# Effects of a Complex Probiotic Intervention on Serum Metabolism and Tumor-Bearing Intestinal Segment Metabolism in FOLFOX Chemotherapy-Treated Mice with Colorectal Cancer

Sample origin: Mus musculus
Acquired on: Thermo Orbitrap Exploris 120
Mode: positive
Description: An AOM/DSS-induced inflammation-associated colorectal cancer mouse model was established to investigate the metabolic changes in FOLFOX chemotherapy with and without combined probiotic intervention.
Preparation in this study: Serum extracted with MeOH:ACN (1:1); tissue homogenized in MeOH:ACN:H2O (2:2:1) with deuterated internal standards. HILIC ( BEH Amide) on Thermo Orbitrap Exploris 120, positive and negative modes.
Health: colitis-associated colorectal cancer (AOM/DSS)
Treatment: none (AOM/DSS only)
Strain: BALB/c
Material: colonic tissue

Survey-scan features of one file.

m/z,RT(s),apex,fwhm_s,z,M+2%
74.096,3,1.6e7,5,-,-
74.096,6,1.5e7,7,-,-
536.165,15,1.2e7,2,1,-
610.183,15,5.3e6,2,-,-
872.769,15,4.2e6,3,1,-
898.784,15,3.2e6,3,1,-
628.194,16,8.6e7,3,1,42
702.213,16,7.7e7,3,1,50
554.175,16,5.1e7,2,1,33
776.231,16,5.0e7,3,1,59
850.250,16,2.7e7,3,1,65
429.372,16,2.0e7,3,1,10
371.101,16,1.5e7,2,1,17
708.511,16,1.5e7,3,1,13
634.540,16,1.4e7,3,1,-
636.556,16,1.3e7,3,1,23
924.269,16,1.1e7,3,1,77
680.480,16,9.0e6,3,1,-
463.130,16,5.3e6,2,1,-
663.454,16,5.3e6,3,1,-
874.784,16,5.1e6,3,1,-
682.540,16,4.9e6,3,1,-
658.540,16,4.5e6,3,1,-
480.157,16,4.3e6,2,1,-
730.244,16,4.2e6,3,1,50
537.535,16,4.2e6,2,-,-
900.800,16,4.0e6,3,1,-
736.543,16,3.9e6,3,1,-
804.263,16,3.7e6,3,1,55
998.288,16,3.7e6,3,1,91
684.555,16,3.6e6,3,1,-
445.120,16,3.5e6,3,-,-
660.555,16,3.3e6,3,-,-
662.571,16,3.2e6,3,-,-
538.519,16,7.5e7,2,1,8
530.347,16,3.4e7,2,1,7
536.503,16,3.3e7,2,1,-
520.508,16,2.3e7,2,1,-
502.316,16,1.8e7,2,-,-
338.341,16,1.6e7,2,-,-
646.613,16,1.4e7,2,1,-
564.535,16,1.2e7,2,1,-
518.493,16,1.0e7,2,-,-
485.289,16,8.5e6,2,-,-
648.628,16,7.2e6,2,1,-
340.230,16,4.8e6,2,-,-
592.566,16,4.4e6,2,-,-
644.597,16,4.4e6,2,-,-
657.484,16,4.1e6,3,-,-
655.468,16,3.7e6,4,-,-
566.549,16,3.6e6,2,-,-
458.347,17,1.9e7,2,1,-
414.321,17,9.3e6,2,-,-
884.543,17,9.0e6,2,1,-
486.378,17,6.0e6,2,-,-
556.530,17,5.7e6,2,-,-
385.273,17,3.1e6,4,-,-
460.269,18,1.2e8,2,1,-
415.211,18,4.9e7,3,1,-
432.238,18,4.4e7,2,1,-
546.400,18,2.5e7,2,1,-
838.558,18,9.7e6,2,1,-
272.258,18,9.3e6,2,-,-
488.300,18,7.4e6,2,-,-
840.573,18,6.2e6,2,1,-
836.543,18,6.1e6,2,-,-
814.558,18,5.8e6,2,-,-
265.201,18,5.2e6,2,-,-
842.589,18,3.3e6,2,-,-
245.186,18,1.7e7,2,-,-
180.102,18,1.6e7,2,1,-
790.559,18,1.4e7,2,1,-
792.574,18,1.2e7,2,1,-
339.289,18,7.4e6,3,1,-
86.096,18,6.1e6,2,-,-
788.543,18,5.0e6,2,1,-
337.273,18,4.3e6,3,-,-
147.121,18,3.9e6,2,-,-
384.295,18,3.4e6,2,-,-
277.157,18,3.1e6,2,-,-
189.066,19,1.4e8,2,1,-
237.123,19,6.3e7,2,-,-
228.196,19,2.8e7,3,1,-
370.277,19,2.8e7,2,-,-
251.185,19,9.1e6,3,-,-
251.139,19,8.2e6,3,-,-
161.071,19,7.5e6,2,-,-
309.227,19,7.4e6,3,-,-
281.149,19,7.3e6,3,-,-
172.063,19,6.2e6,3,-,-
303.232,19,6.2e6,2,1,-
132.102,19,5.5e6,3,-,-
319.226,19,4.9e6,3,-,-
295.211,19,4.8e6,3,-,-
327.232,19,4.8e6,3,-,-
343.226,19,4.4e6,3,-,-
159.055,19,3.7e6,3,-,-
565.367,19,3.6e6,2,-,-
263.142,19,3.5e6,2,-,-
368.262,19,3.4e6,3,-,-
